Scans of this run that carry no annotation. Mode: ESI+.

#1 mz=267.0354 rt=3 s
Mass | Abundance
61.0111 | 2
73.0474 | 100
75.0266 | 3
91.0578 | 91
114.0735 | 3
192.9827 | 2
210.9901 | 2
211.0267 | 5
223.0265 | 2
225.0420 | 6
227.0221 | 10
229.0014 | 36
240.9467 | 4
247.0123 | 5
248.9877 | 4
250.9693 | 3
251.0043 | 9
252.9832 | 27
265.0193 | 21
267.0349 | 21

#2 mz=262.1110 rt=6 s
Mass | Abundance
61.9786 | 4
73.0475 | 52
85.0960 | 4
91.0578 | 59
116.0534 | 4
221.0841 | 11
239.0948 | 100
239.1153 | 3

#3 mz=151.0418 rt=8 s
Mass | Abundance
67.0549 | 22
73.0472 | 20
75.0443 | 18
81.0704 | 26
93.0371 | 17
93.0547 | 26
95.0497 | 28
95.0859 | 54
100.9359 | 34
105.0701 | 32
109.0648 | 31
109.1013 | 32
123.0443 | 22
123.0806 | 24
151.0414 | 100

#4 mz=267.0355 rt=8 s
Mass | Abundance
59.0319 | 2
73.0474 | 100
75.0269 | 2
91.0578 | 93
114.0738 | 4
192.9835 | 2
211.0271 | 6
225.0430 | 6
227.0224 | 11
229.0015 | 38
240.9471 | 4
247.0129 | 5
248.9893 | 4
250.9690 | 3
251.0042 | 8
252.9834 | 25
265.0195 | 21
267.0352 | 23

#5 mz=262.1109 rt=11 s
Mass | Abundance
73.0475 | 51
76.0255 | 4
91.0578 | 55
114.0733 | 4
192.2215 | 4
221.0834 | 9
239.0950 | 100

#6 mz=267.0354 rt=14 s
Mass | Abundance
59.0319 | 2
73.0474 | 100
75.0270 | 3
91.0579 | 90
114.0735 | 5
192.9826 | 2
209.0127 | 2
211.0275 | 6
225.0422 | 7
227.0223 | 12
229.0016 | 37
240.9469 | 5
247.0122 | 5
248.9873 | 5
250.9710 | 2
251.0052 | 7
252.9833 | 26
265.0201 | 22
267.0352 | 21

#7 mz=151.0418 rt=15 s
Mass | Abundance
56.9525 | 26
67.0549 | 51
73.0470 | 45
75.0443 | 35
79.0548 | 30
81.0703 | 60
91.0579 | 38
91.9198 | 22
93.0377 | 23
93.0546 | 50
95.0335 | 24
95.0494 | 47
95.0857 | 83
100.9357 | 80
105.0699 | 51
109.0652 | 38
109.1015 | 36
123.0445 | 39
123.0801 | 64
133.0645 | 27
151.0409 | 100

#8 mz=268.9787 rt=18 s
Mass | Abundance
86.9358 | 4
167.8585 | 4
241.0907 | 3
268.9782 | 100

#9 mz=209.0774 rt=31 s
Mass | Abundance
140.0558 | 7
158.0664 | 54
162.9940 | 9
168.0506 | 7
176.0769 | 31
186.0612 | 100
204.0718 | 24
209.0774 | 6

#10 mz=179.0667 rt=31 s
Mass | Abundance
115.0243 | 11
133.0347 | 83
138.0401 | 5
151.0453 | 42
156.0507 | 100
174.0251 | 14
174.0612 | 44
179.0655 | 15

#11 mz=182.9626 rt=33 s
Mass | Abundance
116.9884 | 20
134.9993 | 67
144.9829 | 15
153.0093 | 42
160.0435 | 9
162.9939 | 100

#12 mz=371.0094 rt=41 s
Mass | Abundance
73.0475 | 5
81.0655 | 4
91.0580 | 10
150.9980 | 5
196.8690 | 5
220.7628 | 4
283.0401 | 22
303.3223 | 7
313.0506 | 100

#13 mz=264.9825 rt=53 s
Mass | Abundance
80.9458 | 5
103.8801 | 4
103.9929 | 4
116.9667 | 15
130.9821 | 55
143.0027 | 9
144.9976 | 100
168.0136 | 5
237.0079 | 8

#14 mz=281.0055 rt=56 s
Mass | Abundance
80.9456 | 4
98.9563 | 2
116.9664 | 16
130.9820 | 41
139.0027 | 4
144.9975 | 100
153.9983 | 4
168.0131 | 4
196.9922 | 3
210.9739 | 3
211.0078 | 12
220.9919 | 3
239.0033 | 5
250.9658 | 3
264.9822 | 5
267.0002 | 7
268.9785 | 40

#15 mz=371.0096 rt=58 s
Mass | Abundance
58.9986 | 18
73.0471 | 7
91.0577 | 15
143.0187 | 38
145.0347 | 86
161.0295 | 18
163.0452 | 61
167.0550 | 13
171.0141 | 32
185.0656 | 13
189.0245 | 52
193.0345 | 7
207.0352 | 7
211.0456 | 16
215.0033 | 16
229.0553 | 9
233.0135 | 29
237.0242 | 36
239.0402 | 27
255.0354 | 39
257.0514 | 20
265.0193 | 38
283.0298 | 100
285.0096 | 7
301.0412 | 11
306.0454 | 6
309.0083 | 27
327.0196 | 40

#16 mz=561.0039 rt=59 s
Mass | Abundance
56.9653 | 15
59.0377 | 7
60.9626 | 6
67.8994 | 7
86.0721 | 6
93.9565 | 7
143.0013 | 7
150.9708 | 6
161.0120 | 14
168.9808 | 23
186.9914 | 100
188.0724 | 6
205.0020 | 93
210.0070 | 10
212.9715 | 10
221.1522 | 13
230.9812 | 49
248.9917 | 72
267.0011 | 7
386.9854 | 10
447.4281 | 6
464.2642 | 7

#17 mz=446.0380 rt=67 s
Mass | Abundance
60.0814 | 12
81.0449 | 5
87.0964 | 3
230.9111 | 14
246.0467 | 7
257.9219 | 45
261.0316 | 9
291.9831 | 11
324.9637 | 100
402.0466 | 23

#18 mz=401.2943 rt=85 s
Mass | Abundance
74.0970 | 100
183.1620 | 11
222.9480 | 6
222.9702 | 11
313.3466 | 5
382.6748 | 7

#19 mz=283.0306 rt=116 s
Mass | Abundance
52.8984 | 6
89.0603 | 52
133.0856 | 10
150.9843 | 7
153.8328 | 7
249.7874 | 10
266.9983 | 16
268.9778 | 100

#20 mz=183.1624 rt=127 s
Mass | Abundance
57.0706 | 10
72.9379 | 5
74.0970 | 100
81.0702 | 3
95.0857 | 3
102.9490 | 3
105.0335 | 2
113.9641 | 21
116.9663 | 4
120.9602 | 2
123.0807 | 4
131.9744 | 7
132.9597 | 5
139.9819 | 4
140.9836 | 3
155.9754 | 9
159.9452 | 5
159.9699 | 4
165.0914 | 4
177.9563 | 6

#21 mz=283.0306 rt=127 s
Mass | Abundance
56.4948 | 8
89.0601 | 30
95.4177 | 8
151.4167 | 12
224.3162 | 14
266.9995 | 13
268.9783 | 100

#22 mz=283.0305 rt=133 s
Mass | Abundance
81.9865 | 9
89.0602 | 49
92.9203 | 10
100.1215 | 9
100.9515 | 10
133.0856 | 13
224.0554 | 10
266.9991 | 18
268.9781 | 100

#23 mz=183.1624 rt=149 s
Mass | Abundance
57.0707 | 9
72.9378 | 6
74.0971 | 100
81.0703 | 3
84.9384 | 4
90.9482 | 4
95.0498 | 3
102.9486 | 6
113.9643 | 23
116.9666 | 3
117.0554 | 3
123.0806 | 4
131.9746 | 8
139.9823 | 4
140.9816 | 4
155.9748 | 14
159.9457 | 7
159.9684 | 6
165.0911 | 3
177.9569 | 8

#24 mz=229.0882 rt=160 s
Mass | Abundance
58.0659 | 8
59.0736 | 10
60.0815 | 28
99.0140 | 9
115.0769 | 5
125.0168 | 6
126.0248 | 85
127.0324 | 9
152.0035 | 13
170.0154 | 7
170.0747 | 44
176.9696 | 6
185.0985 | 100
186.9535 | 32
192.9654 | 10

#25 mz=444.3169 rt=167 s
Mass | Abundance
57.0708 | 6
63.9814 | 5
74.0970 | 100
82.0136 | 5
89.0177 | 5
89.0601 | 5
217.2103 | 25
217.2361 | 11
303.3085 | 7
303.3450 | 9
304.9825 | 6

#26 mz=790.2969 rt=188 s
Mass | Abundance
113.8465 | 5
163.1884 | 5
179.8362 | 5
241.0638 | 12
255.1124 | 31
283.1073 | 22
301.1183 | 100
472.2093 | 9

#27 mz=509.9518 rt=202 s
Mass | Abundance
60.0815 | 30
69.0576 | 4
126.0250 | 11
127.0326 | 100
185.0982 | 50
186.1059 | 14
208.0506 | 2
216.8894 | 8
216.9156 | 8
230.0965 | 4
280.8624 | 21
301.6731 | 2
303.3302 | 5
406.8866 | 8
465.9614 | 16

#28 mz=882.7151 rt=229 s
Mass | Abundance
76.0221 | 6
122.0272 | 43
217.1255 | 21
278.8662 | 32
280.8631 | 100
282.8608 | 21
303.3374 | 6
622.7824 | 3

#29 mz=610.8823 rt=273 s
Mass | Abundance
84.0448 | 12
107.1382 | 3
122.0276 | 17
130.0498 | 11
142.0321 | 4
188.0368 | 4
197.8609 | 3
251.0681 | 5
280.8628 | 100
303.3264 | 10
346.0398 | 4

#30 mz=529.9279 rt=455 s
Mass | Abundance
57.0706 | 13
74.0970 | 100
139.0950 | 5
218.1551 | 16
218.1811 | 12
256.2003 | 8
303.3333 | 9
314.1399 | 5

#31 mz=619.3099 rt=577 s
Mass | Abundance
98.8992 | 2
142.9388 | 4
217.2459 | 5
217.2715 | 8
303.3177 | 3
403.4888 | 2
499.3588 | 23
532.4287 | 2
539.3483 | 3
561.3041 | 12
619.3098 | 100

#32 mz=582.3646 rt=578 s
Mass | Abundance
74.0969 | 10
76.0013 | 6
151.0723 | 6
174.1120 | 5
303.3174 | 7
429.3189 | 100
446.3199 | 7

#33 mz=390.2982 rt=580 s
Mass | Abundance
57.9263 | 2
74.0970 | 15
144.0785 | 2
181.1391 | 2
217.0080 | 13
303.3155 | 2
372.2901 | 3
380.8169 | 2
390.2985 | 100

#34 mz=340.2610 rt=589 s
Mass | Abundance
50.0090 | 3
55.0749 | 3
57.0706 | 11
58.0870 | 3
65.0865 | 3
74.0970 | 100
83.0860 | 4
98.9845 | 46
155.0470 | 6

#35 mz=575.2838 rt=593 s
Mass | Abundance
89.0602 | 8
105.8605 | 4
142.9389 | 7
217.8638 | 21
256.9938 | 5
271.7880 | 5
455.3329 | 15
495.3252 | 5
575.2836 | 100

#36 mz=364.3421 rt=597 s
Mass | Abundance
57.0706 | 9
74.0971 | 100
97.8822 | 5
123.9991 | 5
162.9166 | 6
210.9470 | 5
218.0143 | 20
232.0334 | 6
303.3324 | 6

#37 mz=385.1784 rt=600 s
Mass | Abundance
63.9469 | 6
73.8801 | 5
74.0971 | 21
97.9108 | 5
128.9388 | 6
181.9980 | 6
198.9196 | 6
204.9043 | 5
385.1793 | 100

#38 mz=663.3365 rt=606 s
Mass | Abundance
72.9474 | 1
142.9380 | 2
217.0257 | 10
303.3333 | 3
317.7264 | 1
543.3875 | 22
580.8000 | 1
663.3364 | 100

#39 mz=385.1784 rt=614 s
Mass | Abundance
83.8969 | 4
111.0283 | 4
119.0126 | 4
120.1279 | 4
143.9260 | 5
345.1482 | 4
385.1793 | 100

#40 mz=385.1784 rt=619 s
Mass | Abundance
74.0969 | 9
102.9877 | 4
154.9297 | 5
246.0766 | 4
303.3313 | 5
313.9024 | 5
355.3662 | 5
385.1790 | 100

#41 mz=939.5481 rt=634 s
Mass | Abundance
496.1736 | 4
497.1818 | 35
524.1647 | 4
541.1701 | 2
556.1954 | 100
569.2029 | 8
587.2116 | 3
597.2122 | 6
629.2242 | 33
661.2511 | 5

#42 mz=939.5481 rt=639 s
Mass | Abundance
496.1757 | 4
497.1821 | 34
524.1620 | 4
556.1954 | 100
569.2036 | 8
597.2120 | 5
629.2244 | 30
661.2512 | 4

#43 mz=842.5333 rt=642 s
Mass | Abundance
60.0814 | 4
86.0969 | 17
125.0001 | 11
184.0734 | 100

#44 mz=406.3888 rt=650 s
Mass | Abundance
57.0706 | 10
74.0970 | 100
77.8945 | 3
303.3375 | 5

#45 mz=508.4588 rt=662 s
Mass | Abundance
57.0706 | 12
74.0970 | 100
89.0602 | 2
109.1249 | 2
216.8131 | 12
303.3322 | 5

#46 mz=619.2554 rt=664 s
Mass | Abundance
54.9444 | 6
69.0957 | 5
74.0971 | 15
192.9464 | 6
200.9860 | 6
245.9271 | 6
303.3250 | 20
355.2086 | 6
485.1985 | 9
499.2149 | 14
545.2179 | 100
560.2425 | 11
619.2522 | 56

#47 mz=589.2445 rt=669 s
Mass | Abundance
57.0239 | 1
427.1892 | 1
428.1991 | 2
441.2097 | 1
442.2144 | 3
456.2388 | 2
457.2389 | 20
458.2462 | 3
470.2109 | 2
471.2249 | 1
473.1974 | 1
483.2200 | 8
484.2337 | 6
485.2340 | 20
486.2435 | 8
487.2116 | 2
488.2210 | 1
489.2288 | 3
498.2052 | 6
501.2289 | 4
502.2365 | 4
512.2203 | 1
513.2284 | 28
514.1978 | 1
515.2057 | 1
529.2233 | 13
545.2543 | 14
589.2442 | 100

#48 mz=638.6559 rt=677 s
Mass | Abundance
50.0448 | 4
52.0097 | 4
57.0707 | 6
74.0970 | 57
216.9994 | 20
217.0256 | 12
281.2956 | 25
282.2790 | 100
299.3062 | 19
303.3362 | 9
309.3262 | 21
310.3101 | 96
327.3396 | 20
411.2085 | 5
517.4682 | 4
565.5628 | 9
607.6334 | 4

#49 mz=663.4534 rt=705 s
Mass | Abundance
57.0706 | 24
104.0952 | 3
139.0457 | 3
238.8178 | 4
303.3186 | 5
327.0780 | 39
383.1408 | 52
428.0930 | 3
439.2031 | 85
495.2655 | 100
551.3268 | 39
596.1199 | 4
607.3873 | 11
663.4520 | 4

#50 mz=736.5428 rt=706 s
Mass | Abundance
57.0706 | 13
74.0970 | 100
327.0782 | 2
383.1407 | 4
439.2032 | 7
495.2661 | 10
551.3289 | 6
607.3924 | 4

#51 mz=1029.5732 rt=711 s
Mass | Abundance
91.0393 | 5
97.0283 | 5
98.8789 | 3
313.2759 | 4
347.0946 | 5
405.1344 | 8
497.3063 | 10
543.2918 | 5
659.3574 | 34
705.3474 | 14
799.5219 | 7
961.5858 | 100

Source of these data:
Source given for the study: environmental samples
MS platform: Q Exactive HF
Preparation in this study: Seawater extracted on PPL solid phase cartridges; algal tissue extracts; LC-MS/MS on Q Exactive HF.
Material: algal tissue extract
Setting: kelp forest site 1
Study: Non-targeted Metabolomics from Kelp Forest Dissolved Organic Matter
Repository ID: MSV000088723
